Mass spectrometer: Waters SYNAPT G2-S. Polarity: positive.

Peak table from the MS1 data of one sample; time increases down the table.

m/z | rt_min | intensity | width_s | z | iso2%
111.056 | 5.70 | 1.1e3 | 7 | - | -
236.149 | 5.70 | 7.2e2 | 5 | - | -
834.234 | 5.70 | 4.9e2 | 29 | - | -
157.061 | 5.71 | 1.3e3 | 7 | - | -
453.078 | 5.71 | 4.3e2 | 9 | - | -
262.037 | 5.73 | 1.3e3 | 4 | - | -
186.087 | 5.73 | 1.3e3 | 6 | - | -
141.066 | 5.73 | 1.1e3 | 8 | - | -
378.981 | 5.73 | 1.0e3 | 5 | - | -
164.995 | 5.73 | 7.0e2 | 5 | - | -
201.073 | 5.75 | 1.8e3 | 6 | - | -
216.032 | 5.75 | 1.3e3 | 6 | - | -
238.074 | 5.75 | 7.5e2 | 5 | - | -
136.075 | 5.75 | 6.6e2 | 5 | - | -
184.108 | 5.75 | 5.5e2 | 5 | - | -
382.050 | 5.76 | 1.7e3 | 12 | 1 | -
323.111 | 5.76 | 5.9e2 | 8 | - | -
333.140 | 5.76 | 5.1e2 | 21 | - | -
327.011 | 5.76 | 4.4e2 | 11 | - | -
183.074 | 5.76 | 4.4e2 | 4 | - | -
240.123 | 5.78 | 1.9e3 | 5 | 1 | -
146.117 | 5.78 | 1.1e3 | 8 | - | -
307.136 | 5.78 | 8.8e2 | 9 | 1 | -
413.998 | 5.78 | 6.5e2 | 16 | - | -
377.047 | 5.78 | 5.8e2 | 16 | - | -
294.180 | 5.78 | 4.7e2 | 9 | - | -
355.261 | 5.78 | 4.5e2 | 4 | - | -
705.380 | 5.80 | 2.1e3 | 5 | - | -
254.111 | 5.80 | 1.7e3 | 6 | 1 | -
398.024 | 5.80 | 1.7e3 | 13 | 1 | -
132.102 | 5.80 | 1.5e3 | 7 | 1 | -
340.092 | 5.80 | 1.4e3 | 10 | - | -
221.129 | 5.80 | 1.0e3 | 8 | - | -
223.068 | 5.80 | 5.9e2 | 6 | - | -
270.084 | 5.82 | 7.6e2 | 6 | - | -
256.069 | 5.82 | 6.9e2 | 13 | - | -
348.990 | 5.82 | 5.4e2 | 19 | - | -
128.071 | 5.82 | 4.9e2 | 11 | - | -
125.071 | 5.82 | 4.5e2 | 16 | - | -
304.165 | 5.83 | 2.2e3 | 8 | 1 | -
